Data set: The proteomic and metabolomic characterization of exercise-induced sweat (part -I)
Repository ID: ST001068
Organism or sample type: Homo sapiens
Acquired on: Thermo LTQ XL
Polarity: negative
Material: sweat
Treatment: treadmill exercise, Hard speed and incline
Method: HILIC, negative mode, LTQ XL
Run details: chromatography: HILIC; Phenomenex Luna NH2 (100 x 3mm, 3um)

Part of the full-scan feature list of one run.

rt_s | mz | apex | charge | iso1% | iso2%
348 | 150.041 | 3.9e4 | - | - | -
348 | 131.047 | 1.4e5 | - | - | -
353 | 186.803 | 3.0e4 | - | - | -
354 | 166.015 | 2.3e4 | - | - | -
355 | 186.809 | 2.7e4 | - | - | -
356 | 257.072 | 4.3e4 | - | - | -
358 | 180.974 | 3.1e4 | - | - | -
358 | 186.803 | 3.4e4 | - | - | -
358 | 128.036 | 2.9e4 | - | - | -
362 | 121.030 | 2.5e4 | - | - | -
362 | 129.056 | 2.7e4 | - | - | -
364 | 180.973 | 3.2e4 | - | - | -
366 | 166.015 | 2.9e4 | - | - | -
366 | 186.817 | 2.6e4 | - | - | -
366 | 129.056 | 2.3e4 | - | - | -
368 | 128.036 | 3.1e4 | - | - | -
371 | 186.807 | 3.0e4 | - | - | -
371 | 108.043 | 2.6e4 | - | - | -
373 | 186.801 | 4.3e4 | - | - | -
373 | 128.036 | 2.8e4 | - | - | -
374 | 174.042 | 4.6e4 | - | - | -
375 | 129.056 | 2.7e4 | - | - | -
380 | 349.185 | 1.3e5 | - | - | -
380 | 131.083 | 1.7e5 | - | - | -
380 | 242.076 | 7.0e4 | - | - | -
380 | 129.057 | 2.9e4 | - | - | -
380 | 174.089 | 2.5e6 | 1 | 6 | -
380 | 220.094 | 1.4e5 | - | - | -
384 | 175.073 | 4.3e4 | - | - | -
385 | 166.016 | 2.2e4 | - | - | -
386 | 121.030 | 3.2e4 | - | - | -
387 | 129.056 | 3.4e4 | - | - | -
388 | 134.050 | 1.2e5 | - | - | -
388 | 152.060 | 1.8e6 | - | - | -
388 | 146.046 | 1.4e6 | 1 | 5 | -
388 | 128.036 | 1.2e5 | - | - | -
388 | 191.020 | 7.7e4 | - | - | -
388 | 151.057 | 6.5e4 | - | - | -
392 | 155.066 | 1.0e5 | - | - | -
393 | 154.063 | 1.4e6 | - | - | -
393 | 163.074 | 5.4e5 | - | - | -
393 | 162.071 | 2.8e4 | - | - | -
393 | 222.050 | 4.0e4 | - | - | -
394 | 121.030 | 3.9e4 | - | - | -
395 | 123.062 | 2.7e4 | - | - | -
396 | 191.021 | 2.7e4 | - | - | -
397 | 136.039 | 4.1e4 | - | - | -
397 | 137.041 | 1.5e6 | - | - | -
397 | 132.031 | 9.6e5 | 1 | 5 | -
399 | 123.062 | 3.3e4 | - | - | -
400 | 161.057 | 6.8e4 | - | - | -
400 | 131.047 | 4.2e4 | - | - | -
401 | 186.805 | 2.9e4 | - | - | -
403 | 247.094 | 3.5e4 | - | - | -
403 | 128.036 | 2.4e4 | - | - | -
404 | 194.928 | 4.7e5 | - | - | -
404 | 196.923 | 4.8e4 | - | - | -
404 | 118.051 | 4.0e4 | - | - | -
405 | 137.010 | 2.7e4 | - | - | -
405 | 174.938 | 2.2e4 | - | - | -
405 | 164.948 | 3.2e4 | - | - | -
407 | 129.056 | 2.8e4 | - | - | -
409 | 166.016 | 2.5e4 | - | - | -
410 | 118.052 | 2.5e4 | - | - | -
410 | 203.068 | 6.0e4 | - | - | -
410 | 121.030 | 2.4e4 | - | - | -
410 | 128.036 | 3.3e4 | - | - | -
411 | 233.078 | 5.9e4 | - | - | -
413 | 118.051 | 3.0e4 | - | - | -
413 | 186.812 | 3.2e4 | - | - | -
414 | 121.030 | 2.8e4 | - | - | -
418 | 166.015 | 3.0e4 | - | - | -
419 | 129.056 | 3.7e4 | - | - | -
421 | 121.030 | 2.6e4 | - | - | -
423 | 118.052 | 3.2e4 | - | - | -
425 | 121.030 | 2.6e4 | - | - | -
425 | 166.015 | 1.9e4 | - | - | -
426 | 118.052 | 3.5e4 | - | - | -
427 | 129.056 | 3.4e4 | - | - | -
428 | 121.030 | 2.4e4 | - | - | -
428 | 118.052 | 3.2e4 | - | - | -
433 | 182.109 | 3.0e4 | - | - | -
433 | 183.113 | 8.8e5 | - | - | -
433 | 173.105 | 4.9e5 | - | - | -
433 | 137.010 | 2.4e4 | - | - | -
434 | 229.119 | 3.5e5 | - | - | -
434 | 219.110 | 2.3e5 | - | - | -
434 | 247.031 | 3.9e5 | - | - | -
434 | 249.026 | 3.0e4 | - | - | -
435 | 124.020 | 2.7e4 | - | - | -
437 | 186.805 | 2.9e4 | - | - | -
438 | 123.061 | 2.9e4 | - | - | -
438 | 225.100 | 4.0e4 | - | - | -
438 | 121.030 | 2.9e4 | - | - | -
440 | 186.795 | 2.7e4 | - | - | -
443 | 129.056 | 3.0e4 | - | - | -
443 | 241.095 | 5.4e4 | - | - | -
443 | 186.810 | 3.2e4 | - | - | -
444 | 118.052 | 2.8e4 | - | - | -
446 | 180.974 | 3.6e4 | - | - | -
446 | 283.105 | 1.2e5 | - | - | -
446 | 154.063 | 2.9e4 | - | - | -
448 | 118.051 | 2.9e4 | - | - | -
448 | 109.041 | 2.1e4 | - | - | -
449 | 129.056 | 3.3e4 | - | - | -
452 | 211.085 | 5.6e4 | - | - | -
453 | 137.010 | 2.6e4 | - | - | -
453 | 123.062 | 2.0e4 | - | - | -
454 | 121.030 | 2.8e4 | - | - | -
456 | 186.808 | 2.9e4 | - | - | -
459 | 166.015 | 2.1e4 | - | - | -
459 | 129.056 | 2.7e4 | - | - | -
459 | 109.041 | 2.1e4 | - | - | -
460 | 121.030 | 2.5e4 | - | - | -
466 | 121.030 | 3.0e4 | - | - | -
469 | 121.030 | 2.4e4 | - | - | -
469 | 186.820 | 2.5e4 | - | - | -
470 | 186.799 | 2.7e4 | - | - | -
471 | 121.030 | 2.8e4 | - | - | -
472 | 128.960 | 4.8e4 | - | - | -
473 | 180.974 | 3.7e4 | - | - | -
475 | 186.814 | 2.4e4 | - | - | -
476 | 137.010 | 2.5e4 | - | - | -
481 | 129.056 | 2.9e4 | - | - | -
483 | 121.030 | 2.7e4 | - | - | -
483 | 109.041 | 2.1e4 | - | - | -
485 | 186.797 | 3.1e4 | - | - | -
487 | 180.974 | 3.0e4 | - | - | -
488 | 186.809 | 2.5e4 | - | - | -
490 | 118.051 | 2.4e4 | - | - | -
491 | 158.979 | 2.4e5 | - | - | -
492 | 114.989 | 3.4e4 | - | - | -
492 | 160.977 | 3.5e4 | - | - | -
493 | 159.980 | 3.9e4 | - | - | -
493 | 180.973 | 2.5e4 | - | - | -
494 | 121.030 | 2.4e4 | - | - | -
498 | 186.799 | 2.2e4 | - | - | -
499 | 137.009 | 3.0e4 | - | - | -
502 | 121.030 | 2.8e4 | - | - | -
502 | 166.016 | 2.4e4 | - | - | -
507 | 186.815 | 2.8e4 | - | - | -
509 | 109.041 | 2.1e4 | - | - | -
510 | 129.056 | 2.9e4 | - | - | -
511 | 121.030 | 2.9e4 | - | - | -
511 | 118.052 | 1.9e4 | - | - | -
513 | 137.009 | 2.2e4 | - | - | -
514 | 186.810 | 2.3e4 | - | - | -
514 | 121.030 | 2.3e4 | - | - | -
516 | 129.056 | 2.9e4 | - | - | -
516 | 186.806 | 3.0e4 | - | - | -
519 | 186.811 | 3.1e4 | - | - | -
519 | 180.973 | 3.6e4 | - | - | -
523 | 186.808 | 2.2e4 | - | - | -
524 | 129.056 | 3.8e4 | - | - | -
524 | 180.974 | 2.6e4 | - | - | -
525 | 186.802 | 2.5e4 | - | - | -
528 | 136.052 | 2.3e4 | - | - | -
528 | 186.811 | 3.6e4 | - | - | -
531 | 109.041 | 2.4e4 | - | - | -
531 | 121.030 | 2.8e4 | - | - | -
531 | 180.974 | 2.4e4 | - | - | -
532 | 186.830 | 1.9e4 | - | - | -
533 | 180.973 | 3.1e4 | - | - | -
537 | 109.041 | 3.4e4 | - | - | -
539 | 121.030 | 3.0e4 | - | - | -
540 | 129.056 | 3.0e4 | - | - | -
541 | 180.973 | 2.6e4 | - | - | -
542 | 134.036 | 1.9e4 | - | - | -
544 | 186.807 | 2.4e4 | - | - | -
545 | 118.051 | 2.1e4 | - | - | -
546 | 186.807 | 2.2e4 | - | - | -
547 | 137.010 | 1.9e4 | - | - | -
547 | 109.041 | 3.0e4 | - | - | -
548 | 136.053 | 2.6e4 | - | - | -
549 | 129.056 | 3.3e4 | - | - | -
551 | 136.052 | 2.0e4 | - | - | -
551 | 109.041 | 2.2e4 | - | - | -
552 | 134.037 | 2.0e4 | - | - | -
553 | 107.026 | 2.4e4 | - | - | -
554 | 136.052 | 3.0e4 | - | - | -
554 | 180.974 | 2.4e4 | - | - | -
558 | 121.030 | 2.8e4 | - | - | -
558 | 109.041 | 2.9e4 | - | - | -
559 | 107.025 | 2.4e4 | - | - | -
560 | 136.052 | 2.4e4 | - | - | -
562 | 129.056 | 2.4e4 | - | - | -
566 | 107.026 | 2.4e4 | - | - | -
570 | 186.803 | 2.6e4 | - | - | -
571 | 135.031 | 3.3e4 | - | - | -
574 | 136.052 | 2.5e4 | - | - | -
577 | 109.041 | 3.2e4 | - | - | -
578 | 129.056 | 3.4e4 | - | - | -
579 | 107.045 | 2.7e4 | - | - | -
581 | 134.037 | 2.0e4 | - | - | -
585 | 134.037 | 2.0e4 | - | - | -
585 | 107.045 | 2.4e4 | - | - | -
586 | 136.052 | 2.8e4 | - | - | -
591 | 129.057 | 2.5e4 | - | - | -
591 | 100.961 | 1.9e4 | - | - | -
593 | 186.802 | 2.3e4 | - | - | -
593 | 186.818 | 2.2e4 | - | - | -
593 | 107.026 | 2.9e4 | - | - | -
595 | 136.052 | 2.9e4 | - | - | -
596 | 121.030 | 3.4e4 | - | - | -
598 | 129.056 | 2.8e4 | - | - | -
599 | 166.014 | 2.0e4 | - | - | -
600 | 107.026 | 2.5e4 | - | - | -
601 | 134.036 | 2.7e4 | - | - | -
602 | 135.031 | 4.0e4 | - | - | -
604 | 107.025 | 3.3e4 | - | - | -
604 | 136.052 | 2.8e4 | - | - | -
604 | 134.037 | 2.7e4 | - | - | -
607 | 134.037 | 2.3e4 | - | - | -
607 | 100.962 | 1.9e4 | - | - | -
610 | 107.026 | 2.3e4 | - | - | -
612 | 107.045 | 2.6e4 | - | - | -
612 | 129.056 | 3.1e4 | - | - | -
614 | 120.057 | 1.9e4 | - | - | -
616 | 129.056 | 2.1e4 | - | - | -
616 | 145.052 | 1.9e4 | - | - | -
616 | 136.052 | 3.1e4 | - | - | -
621 | 135.030 | 3.3e4 | - | - | -
621 | 129.056 | 2.6e4 | - | - | -
621 | 122.037 | 2.2e4 | - | - | -
621 | 114.020 | 2.0e4 | - | - | -
621 | 186.803 | 2.5e4 | - | - | -
622 | 134.036 | 2.5e4 | - | - | -
624 | 111.021 | 2.0e4 | - | - | -
625 | 186.811 | 2.4e4 | - | - | -
629 | 121.030 | 2.8e4 | - | - | -
631 | 186.802 | 2.6e4 | - | - | -
631 | 136.052 | 4.2e4 | - | - | -
631 | 125.036 | 2.8e4 | - | - | -
632 | 129.056 | 2.2e4 | - | - | -
632 | 114.020 | 2.0e4 | - | - | -
632 | 135.031 | 3.2e4 | - | - | -
633 | 145.052 | 2.5e4 | - | - | -
635 | 135.031 | 2.7e4 | - | - | -
636 | 186.805 | 2.8e4 | - | - | -
636 | 137.009 | 2.2e4 | - | - | -
639 | 122.037 | 2.4e4 | - | - | -
641 | 110.037 | 2.1e4 | - | - | -
642 | 146.962 | 7.6e4 | - | - | -
642 | 134.037 | 3.3e4 | - | - | -
642 | 304.915 | 1.1e5 | - | - | -
642 | 174.957 | 1.8e6 | - | - | -
642 | 106.042 | 7.4e5 | - | - | -
642 | 176.960 | 3.3e4 | - | - | -
643 | 130.967 | 4.3e4 | - | - | -
643 | 175.960 | 7.8e4 | - | - | -
643 | 242.945 | 4.0e4 | - | - | -
644 | 120.057 | 2.0e4 | - | - | -
645 | 178.949 | 4.4e4 | - | - | -
645 | 186.814 | 2.6e4 | - | - | -
645 | 129.056 | 2.3e4 | - | - | -
646 | 135.031 | 2.4e4 | - | - | -
646 | 145.052 | 2.5e4 | - | - | -
646 | 128.960 | 2.5e4 | - | - | -
648 | 104.036 | 2.1e4 | - | - | -
648 | 186.798 | 2.3e4 | - | - | -
650 | 145.052 | 2.5e4 | - | - | -
651 | 123.021 | 2.1e4 | - | - | -
651 | 128.960 | 3.1e4 | - | - | -
652 | 122.037 | 3.1e4 | - | - | -
653 | 114.020 | 3.1e4 | - | - | -
653 | 120.057 | 2.8e4 | - | - | -
653 | 104.036 | 2.0e4 | - | - | -
655 | 107.045 | 4.0e4 | - | - | -
657 | 129.056 | 2.1e4 | - | - | -
657 | 178.949 | 2.7e4 | - | - | -
657 | 186.809 | 2.4e4 | - | - | -
658 | 135.031 | 3.4e4 | - | - | -
659 | 107.026 | 4.0e4 | - | - | -
659 | 145.053 | 2.6e4 | - | - | -
659 | 122.037 | 2.6e4 | - | - | -
659 | 104.036 | 2.5e4 | - | - | -
662 | 136.052 | 5.4e4 | - | - | -
662 | 123.021 | 2.6e4 | - | - | -
662 | 120.058 | 2.3e4 | - | - | -
662 | 110.036 | 2.0e4 | - | - | -
664 | 145.053 | 2.5e4 | - | - | -
665 | 186.809 | 2.0e4 | - | - | -
666 | 120.057 | 2.0e4 | - | - | -
666 | 135.031 | 3.0e4 | - | - | -
666 | 111.021 | 2.0e4 | - | - | -
671 | 129.056 | 2.4e4 | - | - | -
672 | 122.037 | 2.8e4 | - | - | -
672 | 120.057 | 2.4e4 | - | - | -
672 | 145.053 | 2.3e4 | - | - | -
673 | 135.031 | 2.7e4 | - | - | -
674 | 108.021 | 2.0e4 | - | - | -
674 | 122.037 | 2.6e4 | - | - | -
674 | 111.021 | 2.2e4 | - | - | -
675 | 186.817 | 1.9e4 | - | - | -
678 | 145.052 | 2.2e4 | - | - | -
678 | 135.030 | 3.0e4 | - | - | -
679 | 108.021 | 2.0e4 | - | - | -
679 | 121.030 | 3.1e4 | - | - | -
680 | 125.035 | 2.3e4 | - | - | -
681 | 104.035 | 1.9e4 | - | - | -
686 | 145.053 | 2.3e4 | - | - | -
686 | 111.020 | 2.7e4 | - | - | -
687 | 109.041 | 5.6e4 | - | - | -
687 | 114.020 | 3.4e4 | - | - | -
688 | 135.031 | 3.2e4 | - | - | -
689 | 134.036 | 3.6e4 | - | - | -
690 | 120.057 | 2.5e4 | - | - | -
690 | 110.036 | 2.0e4 | - | - | -
690 | 121.030 | 4.4e4 | - | - | -
691 | 104.036 | 2.5e4 | - | - | -
692 | 114.020 | 2.9e4 | - | - | -
693 | 145.052 | 2.7e4 | - | - | -
694 | 120.057 | 2.5e4 | - | - | -
694 | 125.036 | 2.4e4 | - | - | -
697 | 104.036 | 1.9e4 | - | - | -
699 | 135.031 | 2.6e4 | - | - | -
699 | 120.057 | 2.3e4 | - | - | -
700 | 111.021 | 2.1e4 | - | - | -
701 | 114.020 | 2.6e4 | - | - | -
701 | 145.052 | 2.1e4 | - | - | -
704 | 107.045 | 3.6e4 | - | - | -
704 | 145.052 | 2.3e4 | - | - | -
705 | 120.057 | 2.1e4 | - | - | -
706 | 122.037 | 2.1e4 | - | - | -
708 | 135.031 | 3.2e4 | - | - | -
708 | 186.806 | 2.5e4 | - | - | -
708 | 104.036 | 2.0e4 | - | - | -
714 | 129.056 | 2.4e4 | - | - | -
715 | 111.021 | 1.9e4 | - | - | -
716 | 186.797 | 2.1e4 | - | - | -
718 | 186.816 | 2.6e4 | - | - | -
718 | 129.056 | 2.2e4 | - | - | -
721 | 186.801 | 2.3e4 | - | - | -
721 | 135.031 | 2.4e4 | - | - | -
723 | 107.045 | 2.1e4 | - | - | -
724 | 129.056 | 2.4e4 | - | - | -
726 | 104.036 | 2.7e4 | - | - | -
732 | 129.056 | 2.8e4 | - | - | -
733 | 104.036 | 2.3e4 | - | - | -
734 | 109.041 | 2.6e4 | - | - | -
734 | 100.961 | 2.8e4 | - | - | -
738 | 128.960 | 4.1e4 | - | - | -
739 | 100.961 | 3.1e4 | - | - | -
742 | 100.961 | 3.4e4 | - | - | -
744 | 166.016 | 2.0e4 | - | - | -
745 | 186.795 | 1.9e4 | - | - | -
749 | 166.015 | 1.9e4 | - | - | -
755 | 140.986 | 2.3e4 | - | - | -
756 | 186.793 | 2.1e4 | - | - | -
759 | 186.805 | 2.5e4 | - | - | -
768 | 135.030 | 3.6e4 | - | - | -
773 | 186.793 | 2.2e4 | - | - | -
777 | 140.987 | 2.9e4 | - | - | -
778 | 186.810 | 3.0e4 | - | - | -
779 | 166.015 | 2.0e4 | - | - | -
783 | 128.961 | 2.4e4 | - | - | -
783 | 186.807 | 2.5e4 | - | - | -
787 | 128.960 | 2.7e4 | - | - | -
788 | 140.986 | 2.9e4 | - | - | -
789 | 121.030 | 3.5e4 | - | - | -
790 | 186.804 | 2.8e4 | - | - | -
792 | 135.030 | 2.8e4 | - | - | -
793 | 186.798 | 2.6e4 | - | - | -
793 | 137.010 | 2.4e4 | - | - | -
794 | 166.015 | 2.0e4 | - | - | -
796 | 140.987 | 2.9e4 | - | - | -
797 | 128.960 | 2.1e4 | - | - | -
799 | 135.031 | 2.6e4 | - | - | -
800 | 128.960 | 2.3e4 | - | - | -
804 | 140.987 | 3.2e4 | - | - | -
804 | 135.030 | 3.6e4 | - | - | -
806 | 128.960 | 3.0e4 | - | - | -
806 | 121.030 | 3.0e4 | - | - | -
806 | 166.016 | 2.3e4 | - | - | -
809 | 121.030 | 2.7e4 | - | - | -
810 | 135.031 | 4.0e4 | - | - | -
813 | 128.960 | 2.8e4 | - | - | -
813 | 186.805 | 3.2e4 | - | - | -
814 | 121.030 | 3.2e4 | - | - | -
818 | 257.071 | 2.6e4 | - | - | -
821 | 121.030 | 2.7e4 | - | - | -
824 | 186.793 | 3.4e4 | - | - | -
825 | 186.815 | 3.1e4 | - | - | -
827 | 186.784 | 2.1e4 | - | - | -
827 | 186.809 | 3.4e4 | - | - | -
829 | 128.960 | 2.7e4 | - | - | -
829 | 186.824 | 2.0e4 | - | - | -
830 | 257.070 | 3.8e4 | - | - | -
831 | 121.030 | 2.9e4 | - | - | -
831 | 137.009 | 2.7e4 | - | - | -
833 | 257.070 | 2.7e4 | - | - | -
835 | 100.961 | 7.4e4 | - | - | -
835 | 186.808 | 3.4e4 | - | - | -
837 | 257.071 | 4.0e4 | - | - | -
837 | 128.960 | 2.6e4 | - | - | -
838 | 135.030 | 3.5e4 | - | - | -
840 | 121.030 | 2.9e4 | - | - | -
841 | 186.800 | 3.2e4 | - | - | -
842 | 135.030 | 3.3e4 | - | - | -
850 | 257.071 | 3.9e4 | - | - | -
